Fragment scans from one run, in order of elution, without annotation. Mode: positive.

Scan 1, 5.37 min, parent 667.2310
143.1013 ... 5,
149.0600 ... 5,
263.1500 ... 5,
333.2332 ... 4,
338.1032 ... 5,
351.1819 ... 4,
353.0790 ... 100,
354.0836 ... 30,
355.0787 ... 11,
356.0811 ... 6

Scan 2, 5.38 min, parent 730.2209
105.0343 ... 16,
149.0595 ... 50,
150.0645 ... 19,
179.0015 ... 17,
197.0146 ... 13,
415.0475 ... 13,
416.0632 ... 54,
417.0676 ... 24,
434.0758 ... 100,
435.0762 ... 18

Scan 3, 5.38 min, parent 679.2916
149.0621 ... 28,
334.1048 ... 11,
337.1023 ... 41,
338.1087 ... 11,
362.3289 ... 31,
365.1359 ... 100,
366.1407 ... 11,
367.1416 ... 25,
405.2206 ... 10,
479.7119 ... 10

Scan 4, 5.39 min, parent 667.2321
105.0324 ... 5,
149.0611 ... 7,
299.0928 ... 5,
327.0703 ... 6,
348.7173 ... 6,
353.0798 ... 100,
354.0845 ... 20,
355.0757 ... 8,
501.2371 ... 5,
665.3011 ... 16

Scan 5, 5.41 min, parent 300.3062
113.0569 ... 44,
121.1057 ... 42,
164.0717 ... 44,
201.1336 ... 44,
227.1727 ... 44,
252.2513 ... 44,
257.2458 ... 100,
281.2451 ... 44,
282.2803 ... 100,
284.9267 ... 44

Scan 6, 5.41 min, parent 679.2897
102.0642 ... 9,
149.0093 ... 7,
255.0567 ... 7,
337.1058 ... 38,
338.1097 ... 25,
365.1352 ... 100,
366.1391 ... 16,
428.2263 ... 8,
635.3835 ... 7,
677.3698 ... 8

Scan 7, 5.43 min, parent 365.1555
111.9709 ... 50,
135.0807 ... 67,
149.0797 ... 50,
193.1448 ... 62,
197.1190 ... 50,
243.1100 ... 93,
298.1789 ... 60,
303.1984 ... 52,
323.1625 ... 62,
363.1612 ... 100

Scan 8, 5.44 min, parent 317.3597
105.0329 ... 19,
107.0836 ... 6,
149.0594 ... 100,
150.0631 ... 12,
175.1451 ... 5,
245.2286 ... 5,
263.2369 ... 6,
264.2400 ... 5,
279.2302 ... 6,
281.2474 ... 5

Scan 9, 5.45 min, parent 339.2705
107.0898 ... 3,
157.9726 ... 3,
159.9746 ... 4,
187.0650 ... 3,
212.0826 ... 3,
230.0989 ... 4,
253.1109 ... 3,
267.1740 ... 3,
337.1047 ... 100,
337.2329 ... 3

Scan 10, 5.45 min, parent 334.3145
105.0335 ... 39,
106.0359 ... 5,
149.0594 ... 100,
150.0627 ... 22,
179.1426 ... 6,
181.1546 ... 6,
245.2257 ... 10,
253.2526 ... 8,
263.2351 ... 15,
281.2480 ... 12

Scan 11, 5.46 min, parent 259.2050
101.0584 ... 61,
147.1127 ... 66,
189.1181 ... 61,
209.1894 ... 89,
223.0771 ... 74,
240.2668 ... 100,
241.2803 ... 82,
242.1458 ... 66,
243.2113 ... 61,
257.2518 ... 74

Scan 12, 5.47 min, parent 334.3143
105.0330 ... 15,
106.0390 ... 4,
149.0597 ... 100,
150.0640 ... 7,
151.0647 ... 6,
263.2361 ... 4,
281.2488 ... 7,
293.1686 ... 4,
332.2141 ... 5,
332.3156 ... 10

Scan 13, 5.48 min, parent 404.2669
101.0664 ... 10,
113.9647 ... 14,
135.0803 ... 18,
136.9216 ... 12,
173.0970 ... 17,
191.1062 ... 100,
237.1478 ... 79,
238.1509 ... 20,
364.1373 ... 10,
382.1551 ... 10

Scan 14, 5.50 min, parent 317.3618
105.0342 ... 27,
121.1062 ... 6,
141.9548 ... 7,
149.0593 ... 100,
150.0631 ... 19,
150.0912 ... 6,
223.0615 ... 6,
227.0378 ... 6,
279.2307 ... 14,
301.0583 ... 8

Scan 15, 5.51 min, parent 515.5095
95.0739 ... 7,
147.1174 ... 7,
209.0858 ... 7,
258.2427 ... 100,
258.2799 ... 30,
259.2437 ... 26,
259.2808 ... 16,
381.2137 ... 7,
396.1705 ... 9,
436.3071 ... 7

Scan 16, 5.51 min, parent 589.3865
105.0687 ... 10,
120.9569 ... 8,
157.1232 ... 9,
277.1741 ... 10,
289.1433 ... 100,
290.1443 ... 23,
291.1480 ... 12,
307.1506 ... 13,
387.2346 ... 11,
574.3410 ... 10

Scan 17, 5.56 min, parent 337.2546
106.0349 ... 72,
141.0066 ... 78,
155.1384 ... 69,
167.1059 ... 69,
177.1313 ... 75,
192.0660 ... 69,
275.2546 ... 84,
300.2572 ... 100,
301.1767 ... 75,
302.2162 ... 69

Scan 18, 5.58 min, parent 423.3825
113.9636 ... 7,
131.9702 ... 7,
169.1217 ... 7,
225.1457 ... 8,
227.1159 ... 7,
320.2950 ... 100,
321.3001 ... 31,
365.7271 ... 7,
385.2344 ... 6,
399.1205 ... 7

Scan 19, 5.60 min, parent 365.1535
93.0705 ... 21,
155.1099 ... 23,
199.1677 ... 21,
213.0518 ... 19,
238.2206 ... 19,
255.2220 ... 18,
267.1559 ... 20,
356.8168 ... 23,
363.1558 ... 100,
363.2515 ... 28

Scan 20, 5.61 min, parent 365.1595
128.9975 ... 2,
209.1206 ... 2,
272.2646 ... 2,
277.2010 ... 2,
305.1753 ... 2,
310.1586 ... 3,
333.2008 ... 2,
345.3251 ... 2,
363.1558 ... 100,
363.2134 ... 3

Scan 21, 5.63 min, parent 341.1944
105.0329 ... 24,
133.0655 ... 28,
135.0811 ... 20,
163.0757 ... 42,
173.0977 ... 23,
191.1056 ... 100,
192.1117 ... 37,
325.1399 ... 37,
339.1075 ... 17,
339.2472 ... 21

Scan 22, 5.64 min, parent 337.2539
183.0812 ... 33,
293.2526 ... 41,
301.2149 ... 34,
313.2052 ... 30,
317.1725 ... 30,
325.1442 ... 53,
325.1785 ... 45,
335.1259 ... 45,
335.1735 ... 31,
335.2198 ... 100

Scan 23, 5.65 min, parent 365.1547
151.1454 ... 19,
255.2316 ... 17,
263.0405 ... 20,
267.1645 ... 21,
323.1703 ... 27,
327.2144 ... 17,
330.2821 ... 21,
345.9571 ... 17,
347.2156 ... 18,
363.1559 ... 100

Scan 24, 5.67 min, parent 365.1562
97.9962 ... 73,
165.9950 ... 85,
223.1307 ... 100,
243.0976 ... 54,
267.1580 ... 77,
289.2218 ... 81,
322.1203 ... 85,
331.0629 ... 73,
339.6808 ... 77,
349.2040 ... 85

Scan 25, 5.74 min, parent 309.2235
91.0551 ... 6,
125.0916 ... 6,
193.1214 ... 100,
194.1264 ... 26,
218.1604 ... 6,
265.2156 ... 8,
291.1946 ... 24,
293.2106 ... 9,
307.1997 ... 8,
307.2241 ... 7

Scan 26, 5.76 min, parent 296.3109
95.0875 ... 14,
151.1136 ... 14,
162.0635 ... 14,
181.1493 ... 16,
218.2044 ... 16,
257.2463 ... 100,
259.1595 ... 20,
265.1663 ... 15,
275.2609 ... 23,
294.2049 ... 18

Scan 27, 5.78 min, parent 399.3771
109.0658 ... 3,
113.9806 ... 3,
231.0701 ... 3,
268.1306 ... 3,
296.2943 ... 100,
297.2984 ... 27,
298.3020 ... 6,
340.2051 ... 3,
379.3378 ... 3,
397.2666 ... 4

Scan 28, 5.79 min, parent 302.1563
105.0324 ... 61,
162.9152 ... 7,
163.0751 ... 100,
164.0778 ... 21,
200.9168 ... 6,
211.2073 ... 6,
223.1248 ... 6,
265.2183 ... 7,
272.1596 ... 7,
285.2805 ... 11

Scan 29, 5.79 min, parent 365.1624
105.0403 ... 82,
151.1455 ... 64,
243.0999 ... 91,
307.0913 ... 100,
308.0997 ... 61,
325.1503 ... 45,
327.0706 ... 61,
363.1582 ... 76,
363.2071 ... 58

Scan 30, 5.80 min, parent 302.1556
105.0325 ... 19,
109.1011 ... 2,
163.0754 ... 100,
164.0754 ... 12,
184.8286 ... 2,
200.1679 ... 3,
209.1207 ... 2,
249.2166 ... 2,
257.2207 ... 2,
286.2845 ... 2

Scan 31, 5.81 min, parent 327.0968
135.1202 ... 27,
147.1225 ... 31,
152.0614 ... 100,
153.0655 ... 46,
181.0960 ... 30,
207.2131 ... 28,
228.0923 ... 36,
233.0363 ... 42,
285.2781 ... 100,
289.1555 ... 36

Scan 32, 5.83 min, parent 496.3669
104.1075 ... 19,
124.9995 ... 26,
184.0708 ... 100,
227.1730 ... 18,
255.1364 ... 17,
283.1545 ... 17,
376.2850 ... 18,
470.7753 ... 17,
478.3303 ... 19,
494.2924 ... 29

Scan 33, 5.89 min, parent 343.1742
105.0327 ... 49,
109.1010 ... 5,
135.0428 ... 5,
163.0748 ... 100,
164.0776 ... 12,
197.0855 ... 4,
233.1478 ... 5,
305.2375 ... 4,
341.2390 ... 7,
341.3568 ... 7

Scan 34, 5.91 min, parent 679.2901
105.0331 ... 13,
110.9718 ... 8,
123.0785 ... 7,
163.0699 ... 8,
183.1134 ... 8,
337.1040 ... 100,
338.1104 ... 18,
365.1362 ... 80,
366.1374 ... 23,
677.3346 ... 11

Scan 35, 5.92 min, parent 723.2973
187.0270 ... 9,
196.0913 ... 8,
259.1565 ... 9,
289.1778 ... 8,
298.2375 ... 8,
365.1470 ... 9,
381.1087 ... 100,
382.1142 ... 19,
383.1182 ... 19,
385.2688 ... 32

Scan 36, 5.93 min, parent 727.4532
366.1455 ... 10,
381.1085 ... 16,
385.2669 ... 100,
386.2708 ... 20,
387.2750 ... 8,
411.2099 ... 7,
425.3268 ... 8,
487.2397 ... 7,
521.7853 ... 7,
532.9482 ... 8

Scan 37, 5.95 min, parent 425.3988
99.0554 ... 20,
107.0836 ... 8,
109.1040 ... 8,
116.1109 ... 7,
121.0598 ... 6,
160.1314 ... 8,
217.1690 ... 6,
322.3102 ... 100,
323.3133 ... 40,
406.2819 ... 6

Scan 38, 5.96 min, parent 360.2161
105.0317 ... 37,
106.0363 ... 10,
163.0750 ... 100,
164.0756 ... 14,
180.0992 ... 7,
180.1446 ... 5,
183.0999 ... 7,
248.1380 ... 6,
324.3291 ... 7,
340.3259 ... 6

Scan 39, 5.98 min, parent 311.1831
91.0561 ... 6,
105.0730 ... 6,
118.0795 ... 8,
135.0440 ... 100,
136.0492 ... 11,
146.0717 ... 6,
149.0945 ... 6,
161.0975 ... 28,
291.1985 ... 8,
295.2251 ... 6

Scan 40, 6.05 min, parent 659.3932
93.0704 ... 8,
123.1138 ... 10,
163.0788 ... 13,
166.0898 ... 9,
177.1128 ... 10,
263.1919 ... 9,
318.2071 ... 13,
365.1354 ... 100,
366.1386 ... 33,
656.4077 ... 10

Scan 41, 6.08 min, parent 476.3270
107.0537 ... 8,
135.0813 ... 24,
173.0932 ... 8,
191.1068 ... 100,
192.1090 ... 29,
253.1402 ... 6,
309.2048 ... 26,
310.2102 ... 7,
323.1652 ... 12,
324.1665 ... 6

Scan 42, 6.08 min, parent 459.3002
105.0306 ... 13,
135.0797 ... 25,
163.0750 ... 23,
173.0979 ... 10,
191.1062 ... 100,
192.1069 ... 23,
253.1424 ... 11,
309.2053 ... 15,
323.1589 ... 14,
414.0774 ... 13

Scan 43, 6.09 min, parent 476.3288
133.0657 ... 7,
135.0801 ... 9,
136.0832 ... 8,
173.0947 ... 8,
191.1053 ... 100,
192.1109 ... 15,
225.0980 ... 5,
309.2059 ... 28,
323.1641 ... 10,
459.2782 ... 12

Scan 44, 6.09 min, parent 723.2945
196.0264 ... 5,
200.1396 ... 5,
205.9870 ... 5,
341.2472 ... 6,
379.1433 ... 9,
381.1100 ... 100,
382.1141 ... 25,
382.7334 ... 5,
383.1058 ... 16,
384.1127 ... 5

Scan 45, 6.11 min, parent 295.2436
109.0996 ... 14,
149.1317 ... 16,
151.1108 ... 47,
153.0896 ... 16,
163.1457 ... 23,
231.2086 ... 21,
249.2214 ... 18,
257.2455 ... 30,
277.2166 ... 100,
278.2181 ... 16

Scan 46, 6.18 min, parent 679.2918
215.1666 ... 10,
227.2027 ... 7,
334.1592 ... 6,
337.1017 ... 31,
338.1054 ... 10,
361.2429 ... 7,
365.1367 ... 100,
366.1387 ... 23,
556.2891 ... 6,
617.9693 ... 7

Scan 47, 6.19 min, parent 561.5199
91.0516 ... 86,
155.0913 ... 79,
157.1008 ... 82,
163.0724 ... 79,
174.1328 ... 82,
177.0545 ... 89,
223.1721 ... 75,
261.1188 ... 100,
312.1924 ... 75,
498.4945 ... 96

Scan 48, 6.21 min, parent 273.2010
128.0647 ... 18,
129.0700 ... 23,
167.0827 ... 21,
182.1130 ... 19,
183.1145 ... 21,
197.1321 ... 81,
225.1253 ... 34,
226.1288 ... 26,
255.1753 ... 100,
256.1755 ... 30

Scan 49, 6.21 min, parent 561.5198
105.0708 ... 81,
107.0816 ... 100,
123.1138 ... 85,
146.1064 ... 85,
179.0681 ... 88,
227.1727 ... 81,
255.1849 ... 92,
328.2039 ... 88,
362.2222 ... 88,
543.4750 ... 96

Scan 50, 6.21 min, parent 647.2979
149.0616 ... 2,
313.1414 ... 2,
314.1416 ... 3,
335.1246 ... 100,
336.1270 ... 19,
337.1035 ... 20,
337.2227 ... 3,
338.1098 ... 3,
365.1316 ... 3,
366.1336 ... 3

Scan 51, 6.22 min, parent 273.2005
143.0853 ... 15,
155.0837 ... 10,
182.1064 ... 13,
197.1329 ... 41,
209.1010 ... 12,
210.1034 ... 21,
225.1267 ... 51,
227.1787 ... 14,
240.1521 ... 18,
255.1741 ... 100

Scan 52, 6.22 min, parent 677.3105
105.0341 ... 6,
111.1183 ... 4,
287.1979 ... 4,
335.1360 ... 9,
337.1026 ... 10,
351.1681 ... 4,
355.2168 ... 7,
365.1366 ... 100,
366.1397 ... 33,
367.1372 ... 11

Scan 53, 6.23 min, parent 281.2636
121.0285 ... 9,
147.1161 ... 6,
149.0232 ... 100,
149.1312 ... 5,
150.0254 ... 27,
151.1123 ... 6,
167.0349 ... 9,
245.2239 ... 7,
247.1711 ... 6,
263.2386 ... 9

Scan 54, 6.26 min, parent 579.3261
149.0200 ... 7,
223.1335 ... 7,
293.2047 ... 7,
301.1407 ... 100,
302.1416 ... 42,
337.2027 ... 9,
502.3727 ... 8,
543.3666 ... 7,
576.3062 ... 11,
579.3176 ... 17

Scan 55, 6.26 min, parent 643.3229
128.0597 ... 8,
207.1356 ... 8,
269.1339 ... 8,
315.1748 ... 9,
365.1344 ... 100,
366.1366 ... 23,
371.1538 ... 11,
419.1802 ... 11,
583.3315 ... 15,
628.4087 ... 9

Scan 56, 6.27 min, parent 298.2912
149.0207 ... 48,
225.0426 ... 34,
239.2374 ... 47,
257.2478 ... 100,
258.2512 ... 54,
261.2280 ... 44,
275.2588 ... 41,
279.2296 ... 61,
280.2343 ... 41,
281.2462 ... 48

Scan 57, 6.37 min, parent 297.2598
121.0993 ... 6,
141.1266 ... 13,
169.1585 ... 28,
170.1606 ... 6,
183.1370 ... 100,
184.1413 ... 11,
251.2364 ... 61,
252.2412 ... 16,
257.2497 ... 6,
279.2312 ... 16

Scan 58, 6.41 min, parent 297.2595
135.1158 ... 21,
153.1273 ... 80,
161.0953 ... 49,
183.1388 ... 26,
233.2261 ... 36,
243.2118 ... 26,
251.2363 ... 43,
261.2207 ... 56,
279.2305 ... 100,
280.2347 ... 31

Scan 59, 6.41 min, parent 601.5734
149.1316 ... 14,
159.0832 ... 11,
161.1036 ... 13,
227.1998 ... 29,
242.1738 ... 14,
265.2534 ... 12,
283.2636 ... 100,
284.2671 ... 43,
301.2753 ... 21,
305.2064 ... 14

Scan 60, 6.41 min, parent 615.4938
143.1061 ... 6,
179.1267 ... 6,
194.1326 ... 6,
265.1631 ... 11,
274.1968 ... 7,
319.2238 ... 100,
320.2285 ... 16,
423.3692 ... 6,
612.4666 ... 8,
613.3864 ... 12

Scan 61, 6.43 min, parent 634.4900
132.0958 ... 29,
133.0871 ... 46,
177.1113 ... 54,
319.2281 ... 57,
337.1063 ... 64,
337.2469 ... 32,
339.1626 ... 57,
365.1365 ... 39,
617.4286 ... 100,
618.4244 ... 42

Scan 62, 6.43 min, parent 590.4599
121.0657 ... 30,
133.0855 ... 32,
163.1096 ... 32,
221.1369 ... 26,
247.2087 ... 23,
255.1510 ... 29,
291.2317 ... 29,
365.1408 ... 24,
573.3966 ... 100,
574.4036 ... 37

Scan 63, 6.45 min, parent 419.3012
105.0333 ... 67,
106.0390 ... 59,
125.0938 ... 46,
129.0561 ... 46,
144.0756 ... 43,
144.1019 ... 41,
163.0765 ... 100,
164.0819 ... 46,
221.1363 ... 46,
241.0086 ... 46

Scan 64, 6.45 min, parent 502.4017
121.0646 ... 29,
133.0863 ... 29,
271.1549 ... 14,
291.2318 ... 22,
359.2083 ... 52,
360.2067 ... 15,
407.3371 ... 29,
424.3713 ... 16,
485.3484 ... 100,
486.3472 ... 26

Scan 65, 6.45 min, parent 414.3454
105.0687 ... 8,
118.0879 ... 8,
133.0892 ... 8,
243.1554 ... 9,
271.1532 ... 100,
272.1551 ... 29,
292.2284 ... 8,
296.6873 ... 8,
397.2927 ... 26,
398.2966 ... 10

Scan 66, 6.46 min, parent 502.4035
133.0844 ... 12,
291.2296 ... 17,
359.2053 ... 45,
360.2087 ... 11,
407.3369 ... 100,
408.3413 ... 21,
424.3622 ... 29,
425.3658 ... 11,
485.3467 ... 81,
486.3504 ... 35

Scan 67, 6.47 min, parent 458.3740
121.0633 ... 9,
122.0307 ... 9,
133.0867 ... 23,
165.0901 ... 15,
227.1269 ... 12,
291.2308 ... 11,
315.1794 ... 100,
316.1808 ... 30,
441.3187 ... 62,
442.3231 ... 20

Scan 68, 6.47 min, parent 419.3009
105.0328 ... 31,
106.0348 ... 23,
130.9670 ... 22,
141.1128 ... 21,
156.0782 ... 21,
163.0756 ... 100,
279.1603 ... 22,
279.1969 ... 22,
293.0241 ... 23,
417.2027 ... 20

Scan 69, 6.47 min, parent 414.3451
121.0648 ... 13,
133.0841 ... 27,
209.1134 ... 8,
271.1539 ... 100,
272.1577 ... 19,
292.2351 ... 14,
351.1505 ... 10,
371.2197 ... 9,
397.2940 ... 19,
398.2959 ... 12

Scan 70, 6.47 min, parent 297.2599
107.0841 ... 22,
121.1001 ... 35,
135.1165 ... 29,
149.1313 ... 18,
167.1425 ... 36,
233.2262 ... 100,
234.2263 ... 25,
243.2112 ... 33,
261.2197 ... 36,
279.2322 ... 26

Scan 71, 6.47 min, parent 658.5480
121.1035 ... 30,
142.0946 ... 48,
167.1443 ... 29,
217.0956 ... 33,
349.1819 ... 31,
365.1324 ... 100,
366.1376 ... 74,
641.4869 ... 72,
642.4849 ... 40,
656.4959 ... 90

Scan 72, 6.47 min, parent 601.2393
106.0380 ... 45,
133.0853 ... 71,
143.0822 ... 44,
164.1123 ... 50,
199.1225 ... 77,
296.2011 ... 44,
353.2014 ... 45,
593.9160 ... 100,
596.3917 ... 52,
599.3309 ... 48

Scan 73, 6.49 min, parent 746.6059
103.0386 ... 10,
161.1232 ... 12,
189.1153 ... 11,
256.1754 ... 11,
398.0166 ... 11,
483.3671 ... 100,
484.3722 ... 33,
485.3755 ... 16,
729.5289 ... 19,
730.5378 ... 13

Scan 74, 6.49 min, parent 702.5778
133.0831 ... 51,
221.1389 ... 33,
341.2798 ... 29,
365.1402 ... 36,
371.1590 ... 59,
423.8842 ... 33,
504.3011 ... 36,
685.5111 ... 62,
686.5104 ... 82,
700.5192 ... 100

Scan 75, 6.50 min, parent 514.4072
133.0848 ... 42,
221.1421 ... 32,
245.1420 ... 32,
414.7509 ... 30,
505.8635 ... 100,
506.3669 ... 86,
506.8656 ... 54,
508.3418 ... 67,
511.3579 ... 34,
512.4050 ... 30

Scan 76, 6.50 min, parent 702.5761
133.0841 ... 72,
243.1492 ... 33,
276.1523 ... 35,
337.1069 ... 49,
365.1415 ... 46,
413.1550 ... 35,
529.3828 ... 38,
685.5077 ... 100,
686.5295 ... 54,
700.5265 ... 38

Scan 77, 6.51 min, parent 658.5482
117.0903 ... 25,
177.1107 ... 55,
243.1492 ... 26,
245.1435 ... 23,
309.1841 ... 37,
355.1696 ... 29,
639.4617 ... 25,
641.4837 ... 77,
642.4869 ... 27,
656.4919 ... 100

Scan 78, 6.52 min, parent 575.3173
105.0349 ... 34,
142.9393 ... 73,
163.0771 ... 57,
177.1122 ... 30,
265.1020 ... 32,
325.2364 ... 35,
407.2761 ... 33,
455.3354 ... 100,
471.3314 ... 41,
573.4031 ... 34

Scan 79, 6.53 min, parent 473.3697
133.0852 ... 100,
144.0770 ... 54,
155.1001 ... 54,
177.1117 ... 88,
188.1025 ... 37,
199.1255 ... 59,
210.1153 ... 48,
362.2195 ... 50,
373.2156 ... 93,
441.2598 ... 39

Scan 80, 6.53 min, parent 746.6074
117.0898 ... 40,
163.0750 ... 40,
177.1127 ... 66,
221.1359 ... 63,
483.3654 ... 77,
484.3718 ... 68,
729.5374 ... 100,
730.5456 ... 98,
731.5750 ... 49,
744.5381 ... 69

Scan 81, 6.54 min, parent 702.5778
117.0962 ... 22,
177.1140 ... 22,
221.1468 ... 22,
349.1815 ... 22,
428.1481 ... 25,
485.3016 ... 23,
503.3034 ... 22,
685.5084 ... 100,
686.5150 ... 40,
700.5273 ... 21

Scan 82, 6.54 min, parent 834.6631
117.0919 ... 70,
133.0849 ... 47,
153.0874 ... 45,
171.1236 ... 47,
177.1086 ... 72,
236.1384 ... 49,
427.7780 ... 55,
633.7909 ... 47,
817.5837 ... 100,
818.5836 ... 75

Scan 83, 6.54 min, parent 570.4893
133.0842 ... 43,
177.1125 ... 48,
265.1649 ... 23,
331.2213 ... 16,
371.2321 ... 29,
397.2478 ... 16,
552.4096 ... 22,
553.4323 ... 100,
554.4409 ... 44,
568.4416 ... 27

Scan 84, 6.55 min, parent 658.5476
133.0858 ... 25,
205.1517 ... 10,
219.1229 ... 10,
221.1376 ... 28,
271.2636 ... 14,
365.1390 ... 24,
459.2813 ... 18,
641.4851 ... 100,
642.4803 ... 24,
656.4895 ... 13

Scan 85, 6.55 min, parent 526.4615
133.0854 ... 17,
177.1112 ... 20,
221.1400 ... 12,
266.1675 ... 18,
271.2632 ... 10,
315.2858 ... 13,
327.2028 ... 29,
328.2088 ... 14,
509.4036 ... 100,
510.4064 ... 28

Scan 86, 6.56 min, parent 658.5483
133.0845 ... 30,
161.1142 ... 23,
177.1141 ... 27,
221.1399 ... 27,
365.1372 ... 29,
459.2842 ... 30,
641.4844 ... 100,
642.4858 ... 34,
643.4814 ... 26,
656.4954 ... 26

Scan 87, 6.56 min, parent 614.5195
131.0701 ... 14,
133.0853 ... 22,
221.1396 ... 18,
283.1730 ... 15,
315.2949 ... 14,
415.2525 ... 22,
582.3568 ... 13,
597.4565 ... 100,
598.4604 ... 32,
612.4752 ... 22

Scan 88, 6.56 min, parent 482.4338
133.0831 ... 8,
155.0988 ... 12,
177.1124 ... 14,
195.1199 ... 10,
199.1233 ... 13,
221.1379 ... 13,
271.2606 ... 8,
283.1739 ... 44,
465.3782 ... 100,
466.3821 ... 21

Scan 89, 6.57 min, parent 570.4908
133.0859 ... 15,
177.1126 ... 16,
265.1616 ... 11,
327.2075 ... 14,
371.2260 ... 33,
372.2338 ... 20,
553.4289 ... 100,
554.4333 ... 21,
555.4354 ... 11,
568.4459 ... 13

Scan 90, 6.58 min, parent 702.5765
133.0858 ... 20,
177.1110 ... 17,
269.2385 ... 10,
271.2804 ... 14,
315.2917 ... 18,
503.3087 ... 13,
605.4297 ... 10,
685.5087 ... 100,
686.5157 ... 27,
687.5233 ... 20

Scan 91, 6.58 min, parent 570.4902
133.0849 ... 27,
177.1115 ... 32,
221.1381 ... 25,
265.1641 ... 11,
271.2623 ... 13,
315.2873 ... 17,
371.2274 ... 15,
553.4319 ... 100,
554.4351 ... 35,
568.4363 ... 12

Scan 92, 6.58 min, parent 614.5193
117.0920 ... 29,
133.0880 ... 18,
134.0891 ... 19,
173.1539 ... 20,
177.1110 ... 24,
221.1430 ... 19,
415.2547 ... 47,
535.3377 ... 18,
597.4600 ... 100,
598.4585 ... 52

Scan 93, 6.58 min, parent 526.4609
133.0849 ... 21,
177.1120 ... 30,
199.1253 ... 9,
221.1420 ... 6,
227.2382 ... 5,
271.2624 ... 7,
327.2027 ... 22,
509.4052 ... 100,
510.4093 ... 22,
511.4152 ... 7

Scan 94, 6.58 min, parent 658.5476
133.0842 ... 17,
177.1099 ... 20,
221.1398 ... 14,
309.1938 ... 13,
459.2788 ... 16,
543.3856 ... 16,
561.3950 ... 65,
562.3991 ... 40,
641.4823 ... 100,
642.4888 ... 44

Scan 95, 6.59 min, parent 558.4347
133.0834 ... 28,
155.0964 ... 19,
177.1111 ... 19,
459.2938 ... 18,
549.8901 ... 100,
550.3923 ... 45,
550.8964 ... 40,
552.3699 ... 26,
555.3086 ... 16,
556.4413 ... 44

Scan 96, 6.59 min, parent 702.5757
133.0851 ... 18,
177.1106 ... 15,
221.1369 ... 13,
271.2657 ... 12,
315.2885 ... 19,
503.3043 ... 12,
605.4233 ... 66,
606.4313 ... 29,
685.5071 ... 100,
686.5135 ... 30

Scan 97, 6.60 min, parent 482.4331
133.0865 ... 26,
177.1117 ... 16,
183.2063 ... 8,
265.1647 ... 12,
283.1755 ... 44,
284.1775 ... 10,
377.3371 ... 9,
384.2382 ... 7,
465.3790 ... 100,
466.3872 ... 20

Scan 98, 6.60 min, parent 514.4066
414.7628 ... 15,
415.2644 ... 12,
417.2383 ... 15,
505.8630 ... 100,
506.3654 ... 32,
506.8679 ... 26,
508.3444 ... 24,
508.8404 ... 22,
509.3475 ... 16,
512.4139 ... 29

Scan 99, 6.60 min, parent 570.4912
133.0864 ... 34,
177.1124 ... 23,
221.1417 ... 16,
265.1672 ... 12,
271.2626 ... 13,
315.2857 ... 12,
371.2285 ... 25,
553.4304 ... 100,
554.4358 ... 43,
555.4368 ... 14

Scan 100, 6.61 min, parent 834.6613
100.0736 ... 28,
177.1111 ... 28,
265.1728 ... 30,
282.1349 ... 28,
315.2915 ... 34,
737.5128 ... 31,
817.5898 ... 100,
818.5930 ... 64,
819.5864 ... 30,
832.6036 ... 36

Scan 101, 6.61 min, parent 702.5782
133.0858 ... 24,
177.1132 ... 15,
183.2077 ... 17,
221.1404 ... 15,
503.3107 ... 22,
605.4269 ... 100,
606.4265 ... 26,
607.4264 ... 25,
685.5075 ... 69,
686.5072 ... 34

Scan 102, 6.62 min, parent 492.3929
133.0858 ... 16,
177.1079 ... 14,
327.2014 ... 7,
384.2320 ... 8,
392.7460 ... 27,
483.8503 ... 100,
484.3520 ... 39,
484.8543 ... 17,
486.3284 ... 38,
486.8333 ... 12

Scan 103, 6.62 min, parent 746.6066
177.1120 ... 23,
309.1891 ... 8,
631.4375 ... 12,
649.4490 ... 100,
650.4523 ... 36,
651.4556 ... 15,
652.4598 ... 8,
729.5323 ... 53,
730.5430 ... 18,
731.5471 ... 11

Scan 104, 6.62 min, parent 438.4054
127.1462 ... 17,
133.0845 ... 25,
146.0897 ... 18,
177.1113 ... 45,
221.1359 ... 16,
239.1488 ... 65,
240.1512 ... 22,
421.3528 ... 100,
422.3546 ... 34,
423.3473 ... 14

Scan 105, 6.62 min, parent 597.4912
133.0855 ... 37,
173.1531 ... 39,
177.1100 ... 25,
231.1954 ... 23,
265.1651 ... 10,
301.2756 ... 12,
309.1913 ... 16,
415.2550 ... 27,
583.4413 ... 100,
584.4445 ... 19

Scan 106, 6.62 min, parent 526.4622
133.0860 ... 22,
177.1118 ... 14,
221.1369 ... 11,
271.2611 ... 5,
315.2881 ... 7,
316.2902 ... 6,
327.2010 ... 41,
328.2030 ... 5,
509.4047 ... 100,
510.4048 ... 31

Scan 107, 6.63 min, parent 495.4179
117.0905 ... 19,
133.0860 ... 100,
177.1129 ... 82,
221.1377 ... 30,
257.2463 ... 26,
265.1665 ... 20,
301.2732 ... 24,
327.2019 ... 41,
384.2348 ... 22,
395.2234 ... 23

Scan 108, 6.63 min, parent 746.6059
133.0827 ... 24,
161.1184 ... 14,
177.1107 ... 14,
183.2124 ... 18,
265.1648 ... 12,
353.2224 ... 14,
649.4485 ... 74,
650.4541 ... 52,
729.5364 ... 100,
730.5442 ... 56

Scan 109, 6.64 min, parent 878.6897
177.1091 ... 39,
315.2885 ... 23,
365.1382 ... 25,
400.3116 ... 23,
512.8997 ... 23,
781.5278 ... 56,
782.5262 ... 51,
783.5291 ... 25,
861.6146 ... 100,
862.6246 ... 44

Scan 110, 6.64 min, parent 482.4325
133.0856 ... 25,
177.1122 ... 15,
221.1394 ... 9,
283.1739 ... 57,
284.1778 ... 13,
315.2895 ... 10,
450.2802 ... 8,
465.3776 ... 100,
466.3819 ... 28,
467.3830 ... 12

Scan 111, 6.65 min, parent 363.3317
133.0856 ... 50,
163.0742 ... 7,
169.1945 ... 8,
177.1120 ... 31,
178.1184 ... 5,
195.0589 ... 5,
195.1221 ... 100,
199.1284 ... 5,
301.2822 ... 7,
321.2253 ... 5

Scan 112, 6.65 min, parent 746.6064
133.0864 ... 25,
177.1098 ... 31,
183.2116 ... 14,
265.1650 ... 13,
271.2619 ... 12,
309.1960 ... 14,
353.2124 ... 12,
548.3264 ... 13,
729.5345 ... 100,
730.5393 ... 35

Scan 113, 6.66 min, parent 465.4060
133.0853 ... 11,
169.1934 ... 6,
177.1119 ... 15,
195.1233 ... 5,
257.2463 ... 11,
283.1750 ... 20,
301.2724 ... 5,
407.3392 ... 5,
451.3627 ... 100,
452.3646 ... 11

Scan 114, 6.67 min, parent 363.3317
107.0696 ... 9,
133.0860 ... 57,
151.0960 ... 11,
164.0768 ... 13,
169.1953 ... 15,
177.1114 ... 21,
195.1229 ... 100,
196.1261 ... 11,
257.2465 ... 19,
319.2787 ... 9

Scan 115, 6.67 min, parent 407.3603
113.1307 ... 14,
133.0863 ... 100,
134.0888 ... 22,
169.1949 ... 24,
177.1109 ... 40,
195.1191 ... 19,
239.1470 ... 59,
257.2456 ... 15,
258.2464 ... 19,
363.3139 ... 15

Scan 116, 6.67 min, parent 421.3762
125.1338 ... 5,
127.1468 ... 6,
133.0861 ... 23,
134.0912 ... 6,
169.1925 ... 6,
177.1134 ... 15,
239.1488 ... 42,
257.2465 ... 9,
407.3358 ... 100,
408.3389 ... 10

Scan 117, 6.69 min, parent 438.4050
133.0853 ... 23,
177.1116 ... 13,
183.2088 ... 9,
221.1404 ... 14,
239.1502 ... 83,
240.1506 ... 10,
271.2649 ... 4,
340.2084 ... 4,
421.3523 ... 100,
422.3581 ... 17

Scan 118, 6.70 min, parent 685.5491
117.0932 ... 26,
133.0862 ... 100,
177.1116 ... 47,
183.2104 ... 25,
221.1370 ... 28,
265.1651 ... 33,
271.2623 ... 32,
315.2925 ... 27,
397.2427 ... 26,
503.3067 ... 53

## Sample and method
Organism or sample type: Homo sapiens
Instrument: maXis
Study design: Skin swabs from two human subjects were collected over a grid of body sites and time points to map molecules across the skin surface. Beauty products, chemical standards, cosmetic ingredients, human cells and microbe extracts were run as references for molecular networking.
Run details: material: skin swab
Study: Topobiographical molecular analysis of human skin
